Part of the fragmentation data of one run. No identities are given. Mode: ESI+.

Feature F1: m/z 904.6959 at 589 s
86.098  9
177.114  9
184.074  100
185.076  5
221.226  11
269.227  6
293.216  6
305.988  8
478.325  7
579.477  10
605.544  8
642.549  6
835.677  7
842.608  7
858.514  9
885.557  5
901.673  5
901.832  6

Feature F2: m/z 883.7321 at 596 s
184.074  100
185.077  23
220.169  5
377.230  4
506.356  4
548.263  6
626.553  6
627.534  5
825.550  6
879.597  6
879.691  5
880.711  10
881.736  5
883.729  7

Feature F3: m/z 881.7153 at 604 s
146.982  3
184.073  100
185.078  3
186.098  4
306.008  5
318.298  3
399.044  3
556.536  5
570.301  3
601.517  5
603.550  3
618.472  3
625.525  3
760.572  2
767.590  3
818.603  3
819.647  4
877.688  2
878.687  18
879.701  14

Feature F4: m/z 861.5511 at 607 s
146.978  5
184.073  100
185.076  12
207.995  6
268.130  5
415.173  36
416.175  14
471.239  35
472.276  7
527.306  22
528.312  6
563.227  19
581.235  14
584.383  6
619.288  5
654.546  7
674.530  5
675.525  6
676.349  6
676.542  7
731.426  5
758.580  6
799.508  6
801.515  8
855.103  5
858.582  11
858.730  6
859.595  5

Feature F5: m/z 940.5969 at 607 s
434.200  10
473.243  9
473.308  10
528.305  10
768.575  7
796.598  7
924.664  7
937.587  7
940.598  100

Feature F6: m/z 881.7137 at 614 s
97.107  8
125.004  10
137.132  5
184.075  100
184.135  5
185.078  4
305.980  12
474.380  4
511.344  4
522.195  5
552.210  4
603.526  5
760.570  5
761.497  4
821.632  4
877.670  7
878.472  5
878.710  16
879.790  5
881.708  13

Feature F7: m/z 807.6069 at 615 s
86.097  3
146.982  10
184.074  100
185.078  2
361.278  4
361.348  1
362.274  2
603.529  4
604.531  2
605.543  3
625.517  9
626.524  4
627.532  2
665.588  1
749.507  10
750.516  4
751.520  1

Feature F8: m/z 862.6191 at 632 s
121.104  4
145.122  4
163.151  3
184.071  40
252.271  7
256.265  3
264.267  75
265.271  30
282.275  16
283.278  3
298.264  3
386.264  3
502.499  16
503.496  6
504.503  6
520.505  100
521.505  24
522.518  5
538.507  4
554.275  3
603.415  3
682.548  5
801.535  6
844.616  16
845.608  9
846.645  4
859.606  3
862.624  4

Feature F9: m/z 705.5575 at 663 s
82.074  9
107.091  4
121.096  5
122.103  4
140.154  6
149.132  6
151.146  4
155.178  5
184.074  47
185.072  5
247.240  5
279.272  24
311.308  5
313.272  7
337.272  10
338.270  12
339.290  100
340.292  33
344.303  4
364.261  15
419.254  5
437.281  4
462.282  5
561.525  13
563.529  5
564.527  6
612.514  5
703.562  11

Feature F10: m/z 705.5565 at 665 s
85.102  3
86.104  4
95.087  6
98.109  5
121.103  3
122.102  5
135.117  5
163.150  4
175.143  4
184.072  24
212.131  3
265.255  5
266.258  6
266.278  10
279.261  14
280.269  6
312.258  5
337.269  6
338.271  7
339.291  100
340.290  26
341.302  4
343.176  3
364.258  24
438.283  5
495.274  3
562.532  5
563.536  6

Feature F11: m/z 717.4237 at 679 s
123.117  2
137.100  2
151.109  2
184.075  100
185.081  2
193.161  2
243.141  2
265.253  1
293.283  3
300.070  2
309.123  1
309.290  2
339.293  2
340.293  2
364.209  2
420.237  2
481.355  2
497.276  28
497.345  3
498.280  4
499.280  2
515.295  3
575.507  2
577.522  11
578.524  4
579.516  2
715.463  2
717.430  8

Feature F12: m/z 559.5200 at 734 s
133.102  7
148.130  8
150.103  8
171.098  6
179.999  10
237.122  8
241.098  6
249.111  6
263.130  5
282.288  5
283.286  6
305.240  5
493.241  6
559.520  100

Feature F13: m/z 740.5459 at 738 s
86.096  11
113.000  6
119.087  6
146.983  13
157.089  5
164.007  8
184.074  100
185.074  5
186.076  5
270.232  6
273.261  5
293.277  6
311.311  5
361.279  15
362.288  5
363.277  12
378.275  7
535.497  5
535.525  5
537.527  6
577.517  6
603.527  7
681.484  11
683.492  11
684.502  7
697.485  11
737.540  7
740.546  9

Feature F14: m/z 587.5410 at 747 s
137.059  10
189.055  7
209.058  6
219.075  14
238.122  6
239.121  6
252.267  6
335.182  8
373.263  7
585.499  5
587.547  100

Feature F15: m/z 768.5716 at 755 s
86.093  3
120.967  6
146.982  8
164.009  10
167.981  4
184.072  100
185.081  4
195.003  6
287.234  2
342.306  2
561.505  2
575.507  3
583.501  3
585.510  2
605.560  3
606.534  3
625.454  2
625.510  4
627.524  6
628.542  4
707.493  8
708.494  3
709.501  9
711.558  2
723.464  2
725.498  2
766.554  11
768.579  3

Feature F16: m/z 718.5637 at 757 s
121.116  6
135.127  7
164.007  15
181.157  5
183.206  6
184.073  100
185.076  18
237.115  5
279.260  4
282.279  7
291.092  3
313.265  4
378.266  6
383.259  5
386.240  5
389.224  5
393.236  4
439.223  12
457.242  5
474.318  7
519.269  4
559.503  11
577.526  12
578.532  6
581.490  13
679.463  17
680.477  8
716.541  4

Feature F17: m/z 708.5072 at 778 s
184.073  10
279.285  2
283.283  2
339.284  2
340.289  2
341.280  2
383.142  2
405.253  2
439.202  6
495.264  59
495.357  3
496.268  11
551.328  100
551.431  2
551.491  3
552.328  27
553.330  6
607.388  93
607.645  2
607.726  2
608.396  43
609.396  10
645.451  2
663.452  98
664.456  45
665.456  10
687.453  2
708.505  4

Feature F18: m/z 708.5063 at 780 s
184.076  2
307.101  2
383.146  1
439.198  6
495.262  50
496.266  18
497.272  3
551.326  90
551.483  1
552.328  30
553.333  5
554.328  1
565.543  1
607.386  100
608.390  40
609.390  11
610.395  2
663.449  77
664.453  36
664.527  2
665.457  9
666.470  1
708.501  7

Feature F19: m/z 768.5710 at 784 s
93.059  4
101.072  23
108.080  4
109.076  4
135.122  4
164.009  14
184.074  100
185.077  3
265.253  4
389.303  5
409.191  4
563.538  7
579.521  4
583.492  3
604.539  4
605.550  4
627.543  9
628.550  5
629.545  4
629.594  4
707.516  3
708.504  7
709.506  15
710.548  4
725.499  3
726.511  4
766.538  10
768.569  9

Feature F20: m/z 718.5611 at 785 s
97.070  6
117.069  4
164.010  18
176.996  5
184.073  100
184.107  5
185.075  16
266.261  4
279.197  5
279.268  11
308.297  5
339.287  6
339.315  4
340.311  6
457.237  4
478.345  5
495.257  19
551.327  17
559.523  5
577.426  6
577.518  12
581.496  5
581.542  5
607.391  23
663.465  11
679.474  22
680.493  9
716.596  5

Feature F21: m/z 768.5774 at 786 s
101.073  17
102.075  6
102.134  2
109.076  4
110.074  7
146.984  6
164.009  15
184.075  100
195.004  4
253.184  2
281.141  2
305.284  2
603.539  5
604.538  2
605.555  5
611.534  2
625.514  2
627.532  7
629.554  5
707.510  3
709.527  8
711.515  4
723.492  2
725.509  4
726.498  2
766.538  3
766.579  5
768.570  8

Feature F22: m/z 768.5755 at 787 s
86.098  2
97.101  2
101.074  5
109.078  2
125.002  2
146.983  9
164.010  14
184.074  100
185.080  6
195.002  3
195.026  2
583.509  2
603.537  2
605.551  3
606.567  2
625.517  4
627.542  4
628.534  2
629.550  3
707.491  10
708.502  3
709.513  10
710.515  3
711.522  3
712.533  2
725.501  4
766.565  7
768.583  12

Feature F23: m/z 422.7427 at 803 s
163.015  31
180.964  10
184.074  17
188.928  11
199.034  12
203.043  12
216.977  20
226.938  16
229.961  17
239.933  13
239.969  14
240.100  10
271.982  14
283.963  15
333.148  11
335.170  36
336.165  20
337.176  11
339.222  15
339.292  10
353.171  18
355.193  100
356.197  23
357.234  24
361.191  13
363.198  13
416.305  10
420.283  11

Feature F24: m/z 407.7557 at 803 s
95.086  56
165.086  28
184.082  31
186.988  29
239.239  33
240.096  60
253.163  33
264.265  52
268.003  55
313.195  46
314.207  32
318.183  33
325.182  32
327.160  35
333.151  39
335.166  97
337.182  59
337.207  51
338.208  31
339.223  47
343.198  30
347.185  29
349.219  45
353.189  45
355.196  100
356.196  29
357.237  29
365.195  35

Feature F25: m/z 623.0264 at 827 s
133.965  16
292.170  21
298.836  15
311.956  22
331.956  15
351.002  20
358.865  25
376.346  19
393.979  23
405.336  16
413.967  16
415.992  19
438.309  30
438.851  16
447.318  22
454.227  21
455.979  22
462.836  20
472.730  16
474.830  16
494.242  20
496.700  15
499.102  16
503.008  19
540.012  100
558.011  25
566.756  16
618.412  17

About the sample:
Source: Homo sapiens
Instrument: maXis
Study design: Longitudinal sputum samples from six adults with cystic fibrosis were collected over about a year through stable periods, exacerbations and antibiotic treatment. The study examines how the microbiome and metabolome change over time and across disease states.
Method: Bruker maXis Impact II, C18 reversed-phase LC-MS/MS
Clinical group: cystic fibrosis
Material: sputum
Extract: ethyl acetate and methanol
Study: Longitudinal CF Sputum Samples
